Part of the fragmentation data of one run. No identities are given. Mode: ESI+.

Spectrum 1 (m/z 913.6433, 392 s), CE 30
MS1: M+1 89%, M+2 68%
# m/e	rel. int.
134.479	381
154.487	341
184.074	999
325.072	329
494.411	355

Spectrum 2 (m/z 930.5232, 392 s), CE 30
# m/e	rel. int.
146.982	240
161.019	140
171.815	133
184.072	220
665.448	999
789.441	215

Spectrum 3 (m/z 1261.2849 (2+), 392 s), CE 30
# m/e	rel. int.
180.972	56
197.360	48
208.697	49
347.937	47
350.092	45
359.264	53
363.627	49
376.346	54
524.319	74
643.464	62
665.456	999
666.464	255
789.446	343
790.455	82
848.516	473
849.527	121
1733.880	52

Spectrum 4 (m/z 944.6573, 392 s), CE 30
# m/e	rel. int.
125.000	51
181.027	43
184.073	999
185.077	60
302.009	116
362.698	47
524.315	180
827.539	57

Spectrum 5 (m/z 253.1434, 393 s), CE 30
# m/e	rel. int.
53.514	806
55.520	905
57.011	852
58.656	924
66.654	716
145.829	999

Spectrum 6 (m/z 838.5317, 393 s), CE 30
# m/e	rel. int.
125.000	29
146.982	35
184.073	999
185.076	27
222.089	13
524.312	47
525.316	17
665.452	41
666.456	32
789.448	11

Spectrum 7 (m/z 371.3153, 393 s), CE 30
# m/e	rel. int.
56.673	997
72.275	913
344.884	999

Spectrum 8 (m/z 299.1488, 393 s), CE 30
# m/e	rel. int.
96.145	959
161.494	999

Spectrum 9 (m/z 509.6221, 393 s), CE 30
# m/e	rel. int.
96.658	999
222.218	924
238.909	906

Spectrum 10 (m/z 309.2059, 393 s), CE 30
# m/e	rel. int.
58.467	905
65.816	924
82.236	894
270.855	999

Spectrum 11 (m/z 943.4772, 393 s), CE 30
# m/e	rel. int.
108.926	23
184.073	999
281.017	24
300.014	85
301.013	88
524.310	124
525.318	52
602.212	29
826.540	34

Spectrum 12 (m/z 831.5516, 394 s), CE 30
# m/e	rel. int.
87.100	54
89.086	29
161.902	28
184.073	999
185.077	381
186.078	422
187.082	86
188.083	45

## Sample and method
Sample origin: Caenorhabditis elegans
Instrument: Thermo Orbitrap ID-X Tribrid
Method: positive mode lipidomics, C18
Time: day 1 adult
Material: whole worms (day 1 adults)
Genotype: wild type
Medium: NGM plates with OP50, 51 mM NaCl
Sample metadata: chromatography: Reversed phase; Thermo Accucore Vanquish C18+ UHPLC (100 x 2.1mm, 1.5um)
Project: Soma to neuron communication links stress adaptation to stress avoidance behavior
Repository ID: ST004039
